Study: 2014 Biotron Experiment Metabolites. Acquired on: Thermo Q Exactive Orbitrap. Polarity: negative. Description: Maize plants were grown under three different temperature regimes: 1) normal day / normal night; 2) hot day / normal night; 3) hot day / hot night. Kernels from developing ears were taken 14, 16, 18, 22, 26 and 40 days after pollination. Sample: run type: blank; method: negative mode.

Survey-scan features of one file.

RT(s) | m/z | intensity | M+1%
859 | 140.9861 | 1.5e5 | -
859 | 271.2275 | 6.5e4 | 23
859 | 837.5299 | 1.6e4 | -
860 | 760.5580 | 2.1e4 | -
861 | 113.0109 | 1.6e4 | -
861 | 332.0600 | 2.0e4 | -
861 | 385.9387 | 1.8e4 | 28
861 | 117.9286 | 8.0e4 | -
861 | 407.1875 | 4.6e4 | 25
861 | 184.9840 | 1.7e4 | -
862 | 281.2118 | 2.0e4 | -
862 | 381.2258 | 2.0e4 | -
862 | 104.9536 | 1.0e5 | -
862 | 194.0768 | 3.0e4 | -
862 | 860.6356 | 1.6e4 | -
863 | 93.0075 | 8.7e4 | -
863 | 314.2415 | 2.0e4 | -
863 | 442.8934 | 1.6e4 | -
863 | 89.0240 | 1.4e5 | -
863 | 312.2263 | 1.7e4 | -
864 | 300.2620 | 1.6e4 | -
864 | 375.2207 | 1.5e4 | -
865 | 358.1657 | 2.1e4 | -
865 | 299.2589 | 8.4e4 | -
865 | 978.5810 | 2.2e4 | -
865 | 341.1958 | 2.0e4 | -
865 | 940.6070 | 1.9e4 | -
865 | 191.1078 | 1.5e4 | -
865 | 142.9817 | 1.1e5 | -
866 | 239.0669 | 1.5e5 | 12
866 | 100.9606 | 5.8e4 | -
866 | 235.1698 | 2.3e4 | -
866 | 976.5851 | 4.2e4 | -
866 | 339.2538 | 1.6e4 | -
866 | 293.2121 | 8.5e4 | 20
866 | 449.2191 | 2.2e4 | -
867 | 142.9815 | 1.1e5 | -
868 | 988.6176 | 1.2e5 | -
868 | 267.1961 | 6.8e4 | 27
868 | 375.1815 | 1.8e4 | -
868 | 113.0109 | 1.7e4 | -
868 | 96.9597 | 7.1e4 | -
868 | 335.1840 | 1.6e4 | -
869 | 94.9945 | 1.6e4 | -
869 | 93.0075 | 8.2e4 | -
870 | 318.9521 | 1.6e4 | -
870 | 494.9116 | 1.7e4 | -
871 | 344.2440 | 1.7e4 | -
871 | 482.9764 | 1.5e4 | -
871 | 425.2575 | 1.4e5 | 23
872 | 142.9815 | 1.0e5 | -
872 | 975.5836 | 8.4e4 | -
872 | 977.5820 | 3.4e4 | -
872 | 989.6202 | 3.1e4 | -
872 | 483.1629 | 1.5e4 | -
872 | 165.0192 | 1.7e4 | -
873 | 142.9816 | 1.1e5 | -
873 | 469.2830 | 6.5e4 | 21
874 | 140.9861 | 1.4e5 | -
874 | 243.1960 | 2.8e4 | -
874 | 513.3107 | 2.7e4 | 43
874 | 281.2119 | 2.0e4 | -
874 | 940.6094 | 1.6e4 | -
875 | 300.2621 | 2.0e4 | -
875 | 385.9385 | 1.7e4 | -
875 | 303.2000 | 1.7e4 | -
876 | 91.0217 | 1.7e4 | -
876 | 113.0107 | 2.2e4 | -
876 | 191.1077 | 1.7e4 | -
876 | 180.9892 | 1.7e4 | -
877 | 96.9597 | 7.2e4 | -
877 | 314.2414 | 2.5e4 | -
877 | 286.9438 | 4.5e4 | -
877 | 288.9409 | 3.7e4 | -
878 | 257.2123 | 5.2e4 | -
878 | 365.2691 | 1.5e4 | -
878 | 139.0035 | 1.8e4 | -
878 | 116.0351 | 1.5e4 | -
879 | 269.2116 | 8.2e4 | 21
879 | 271.2275 | 2.2e4 | -
879 | 426.9235 | 1.9e4 | -
880 | 939.6076 | 2.1e4 | -
880 | 283.1915 | 1.6e4 | -
881 | 315.2542 | 1.7e4 | -
881 | 144.9771 | 5.7e4 | -
881 | 255.1966 | 3.1e4 | 29
882 | 142.9815 | 1.2e5 | -
882 | 308.2228 | 3.9e4 | -
882 | 218.9634 | 1.5e4 | -
882 | 176.8432 | 1.5e4 | -
883 | 253.1264 | 9.3e4 | 18
883 | 341.1751 | 2.2e4 | -
883 | 120.9964 | 1.5e4 | -
883 | 140.9861 | 1.4e5 | -
883 | 96.9597 | 6.9e4 | -
883 | 277.1440 | 3.5e4 | -
883 | 113.0107 | 1.7e4 | -
884 | 87.0082 | 8.4e4 | -
884 | 281.2118 | 2.4e4 | -
884 | 364.2183 | 1.8e4 | -
884 | 112.9595 | 1.7e4 | -
884 | 431.2023 | 2.4e4 | -
884 | 145.9235 | 1.9e4 | -
885 | 363.2148 | 6.1e4 | -
885 | 341.2331 | 4.3e4 | 20
885 | 297.2342 | 1.8e4 | -
885 | 140.9861 | 1.5e5 | -
886 | 142.9816 | 1.2e5 | -
886 | 445.2986 | 7.4e4 | 28
887 | 513.2862 | 1.8e4 | -
888 | 112.9603 | 1.8e4 | -
888 | 836.5266 | 9.1e4 | -
889 | 112.9725 | 5.1e4 | -
889 | 971.4989 | 2.0e4 | -
889 | 351.2211 | 8.3e4 | 18
890 | 308.2227 | 3.7e4 | -
890 | 294.2153 | 1.9e4 | -
890 | 148.9185 | 1.5e4 | -
890 | 142.9816 | 1.4e5 | -
890 | 134.0471 | 1.6e4 | -
890 | 738.5065 | 1.6e4 | -
891 | 473.0334 | 3.0e4 | -
891 | 234.1496 | 2.2e4 | -
891 | 367.2848 | 1.9e4 | -
892 | 113.0111 | 1.6e4 | -
892 | 361.1996 | 1.5e4 | -
892 | 94.9945 | 1.5e4 | -
892 | 431.2017 | 1.7e4 | -
893 | 964.6288 | 1.2e5 | -
893 | 770.5665 | 1.8e4 | -
893 | 862.5518 | 1.7e4 | -
893 | 969.4925 | 8.6e4 | 56
893 | 142.9960 | 5.0e4 | -
894 | 902.5117 | 1.4e5 | 37
894 | 859.5364 | 1.1e5 | -
894 | 142.9816 | 1.3e5 | -
895 | 814.6033 | 1.3e5 | -
895 | 333.2194 | 5.6e4 | -
895 | 965.6316 | 4.9e4 | 30
895 | 837.5297 | 2.2e4 | -
895 | 100.9606 | 6.6e4 | -
895 | 335.2173 | 2.1e4 | -
896 | 269.2116 | 1.4e5 | -
896 | 339.2540 | 1.6e4 | -
896 | 337.1990 | 2.8e4 | -
897 | 644.9603 | 7.4e4 | -
897 | 270.2156 | 2.5e4 | -
897 | 112.9822 | 6.1e4 | -
897 | 116.0351 | 1.5e4 | -
897 | 345.1856 | 3.0e4 | -
897 | 475.0298 | 2.5e4 | -
897 | 927.5216 | 1.7e4 | -
897 | 173.0817 | 1.5e4 | -
898 | 479.0810 | 1.2e5 | 24
898 | 395.2462 | 3.7e4 | -
898 | 800.5452 | 2.1e4 | -
898 | 818.5913 | 2.0e4 | -
898 | 239.0597 | 6.2e4 | -
898 | 165.0408 | 2.5e4 | -
898 | 197.0290 | 2.0e4 | -
899 | 861.5490 | 4.0e4 | -
899 | 770.5041 | 3.1e4 | -
899 | 112.9605 | 1.6e4 | -
899 | 767.5320 | 1.8e4 | -
900 | 283.2276 | 2.4e4 | -
900 | 223.0457 | 1.6e4 | -
900 | 389.1978 | 2.3e4 | -
901 | 860.5368 | 5.5e4 | -
901 | 862.5510 | 1.6e4 | -
902 | 181.0714 | 6.3e4 | -
902 | 142.9815 | 1.3e5 | -
903 | 439.2733 | 1.7e4 | -
903 | 100.9333 | 7.6e4 | -
903 | 815.6077 | 6.8e4 | -
903 | 100.9606 | 6.7e4 | -
903 | 281.2118 | 2.3e4 | -
903 | 882.5902 | 2.3e4 | -
904 | 115.0148 | 2.0e4 | -
904 | 367.2849 | 1.6e4 | -
904 | 317.1368 | 1.6e4 | -
905 | 249.1494 | 1.5e5 | 15
905 | 254.0435 | 1.9e4 | -
905 | 758.4975 | 1.6e4 | -
905 | 850.4830 | 1.5e4 | -
907 | 360.9734 | 1.8e4 | -
907 | 160.9353 | 2.0e4 | -
908 | 487.1945 | 2.7e4 | -
908 | 110.0245 | 1.7e4 | -
908 | 312.9707 | 1.7e4 | -
908 | 314.9679 | 1.6e4 | -
909 | 112.9532 | 3.0e4 | -
909 | 568.4289 | 1.7e4 | -
909 | 180.8994 | 1.8e4 | -
910 | 144.9771 | 7.0e4 | -
910 | 119.0348 | 2.0e4 | -
910 | 128.0354 | 5.8e4 | -
911 | 782.4949 | 4.7e4 | -
911 | 176.8432 | 1.6e4 | -
912 | 339.2153 | 3.2e4 | -
912 | 142.9815 | 1.4e5 | -
